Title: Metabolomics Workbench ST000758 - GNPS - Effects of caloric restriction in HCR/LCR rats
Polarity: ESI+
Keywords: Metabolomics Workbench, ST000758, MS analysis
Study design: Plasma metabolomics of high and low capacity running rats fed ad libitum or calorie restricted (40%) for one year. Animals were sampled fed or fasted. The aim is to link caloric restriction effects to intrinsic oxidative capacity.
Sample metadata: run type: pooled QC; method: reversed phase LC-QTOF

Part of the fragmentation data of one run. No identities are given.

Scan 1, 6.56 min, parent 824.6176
184.074:13 185.077:1 369.353:1 551.393:1 665.590:1 737.585:1 765.468:1 766.572:23 789.609:1 796.591:1 797.581:1 806.576:3 824.609:100

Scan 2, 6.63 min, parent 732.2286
125.000:2 184.073:100 185.076:11 369.355:3 714.592:3

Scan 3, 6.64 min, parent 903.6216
217.158:12 219.174:81 306.109:7 468.214:20 519.196:16 524.274:56 575.260:24 630.312:13 631.324:48 686.378:10 687.390:25 742.445:13 743.449:19 759.468:11 760.479:6 812.515:6 843.579:8 903.619:100

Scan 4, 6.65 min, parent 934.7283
277.216:2 293.211:5 491.408:2 545.383:2 589.484:13 605.477:17 625.448:2 643.456:20 657.591:2 761.586:2 775.572:13 783.607:3 832.581:2 881.683:20 899.695:26 916.685:3 917.709:2 934.726:100

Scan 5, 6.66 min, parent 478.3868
88.113:100 165.088:2 327.236:5 478.392:74

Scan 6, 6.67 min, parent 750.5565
135.115:5 184.073:100 329.173:5 347.184:12 364.257:5 365.194:11 367.336:12 369.352:88 382.224:6 383.332:19 387.290:11 609.521:44 697.519:6 715.522:7 715.550:17 732.556:13 733.552:24 734.552:10

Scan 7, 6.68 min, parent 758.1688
125.001:2 184.073:100 185.076:3 370.353:3 756.133:3

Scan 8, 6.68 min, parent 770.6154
147.116:3 161.133:3 184.073:63 185.076:16 186.076:5 331.189:4 349.201:6 367.210:5 369.351:100 370.355:4 385.219:3 717.541:5 735.555:11 753.559:3 760.577:27 761.583:52 762.589:39 763.593:12

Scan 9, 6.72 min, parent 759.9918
124.999:4 184.073:100 185.076:2 496.339:2 758.137:7

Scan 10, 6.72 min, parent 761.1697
86.098:3 125.000:6 184.073:100 185.076:14 758.143:3 759.138:4

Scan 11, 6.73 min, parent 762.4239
125.000:4 184.073:100 185.076:49 186.077:22 369.352:2 760.139:10

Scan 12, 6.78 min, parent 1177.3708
184.073:7 760.585:100 761.589:17 762.581:3 783.562:3 786.598:2 787.607:2 810.596:2 834.599:58 835.601:10 1177.368:14

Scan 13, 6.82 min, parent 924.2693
219.175:1 223.064:2 267.000:2 281.050:4 297.083:2 299.062:1 341.019:6 355.070:23 359.030:1 371.101:21 429.090:17 445.120:13 503.105:3 519.139:3 651.153:1 834.601:2 889.230:11 924.267:100

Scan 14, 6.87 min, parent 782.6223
125.001:2 184.073:100 185.078:3 369.351:8 370.358:2 383.365:2 397.380:6 599.496:3 723.487:4 759.576:3 760.581:50 761.584:34 762.582:3 765.512:3 780.066:4

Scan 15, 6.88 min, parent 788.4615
86.098:2 125.000:5 184.073:100 185.076:53 186.078:25 526.375:2 786.071:15 786.598:3

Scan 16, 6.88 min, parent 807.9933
184.073:45 185.076:6 786.599:89 787.603:100 788.605:26

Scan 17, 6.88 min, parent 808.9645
146.982:4 184.073:60 185.075:8 186.080:3 603.531:9 625.517:33 749.509:40 750.522:2 786.590:49 787.602:100 788.603:98 789.603:45 790.607:4

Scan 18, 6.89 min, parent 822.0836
184.073:68 185.077:11 527.323:6 649.510:11 650.525:8 773.505:11 774.511:20 786.599:8 787.601:15 788.601:23 789.612:6 808.585:10 810.596:98 811.602:100 812.604:37 813.606:22 814.605:19 822.084:38

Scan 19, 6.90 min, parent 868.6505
184.073:10 810.599:100 868.649:25

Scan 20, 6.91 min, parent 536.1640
73.049:3 147.066:12 149.045:8 207.031:3 221.084:8 223.065:3 265.019:5 281.052:100 297.086:2 299.062:20 326.966:19 341.017:15 344.978:2 415.037:30 503.108:43 519.139:33 536.167:98

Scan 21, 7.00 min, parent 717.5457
184.073:12 349.203:3 369.349:22 383.329:100 699.530:7

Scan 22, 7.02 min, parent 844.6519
184.073:11 786.597:100 844.644:27

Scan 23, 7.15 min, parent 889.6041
163.112:5 219.174:49 307.116:4 362.171:11 363.178:6 524.276:9 525.281:6 564.339:7 580.336:4 581.342:9 686.380:20 687.386:3 742.440:16 743.450:19 782.505:5 798.503:7 799.509:100 889.599:79

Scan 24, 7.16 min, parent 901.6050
219.174:81 346.177:6 348.154:7 362.169:8 534.522:9 552.539:6 564.345:13 566.316:6 581.349:7 632.332:9 743.438:8 784.494:11 799.511:56 800.623:8 814.625:29 848.688:39 884.652:6 901.607:100

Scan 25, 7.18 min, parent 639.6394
88.113:45 224.053:3 264.267:10 369.349:2 384.137:2 509.184:6 510.187:16 510.287:11 534.522:19 534.547:5 552.527:11 552.556:3 566.257:3 566.341:10 566.364:5 622.308:40 622.400:24 639.639:100

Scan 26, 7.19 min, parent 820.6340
184.073:22 762.600:95 812.608:2 820.626:100

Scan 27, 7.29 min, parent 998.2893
223.064:1 266.998:1 281.051:4 297.080:1 299.062:1 341.018:4 355.070:16 359.025:2 371.102:17 415.047:1 429.089:12 445.120:12 503.110:6 519.140:2 945.702:2 963.253:9 963.692:1 998.287:100

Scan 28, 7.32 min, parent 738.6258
147.117:2 161.132:2 299.199:3 317.211:6 335.222:6 367.336:6 369.351:100 370.355:4 685.554:8 703.561:12 721.573:5

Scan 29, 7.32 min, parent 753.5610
161.131:1 349.196:2 350.206:1 361.273:4 362.277:5 367.195:6 368.212:1 369.351:20 370.353:20 385.204:23 392.291:3 393.297:3 574.488:1 612.541:3 718.547:3 735.542:3 736.558:3 753.559:100

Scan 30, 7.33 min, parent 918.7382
261.218:3 277.216:5 293.210:5 545.386:3 573.485:12 589.482:23 605.476:20 609.445:4 627.461:41 759.584:4 761.588:4 783.612:9 801.620:5 833.644:4 865.689:51 883.700:85 901.698:3 918.732:100
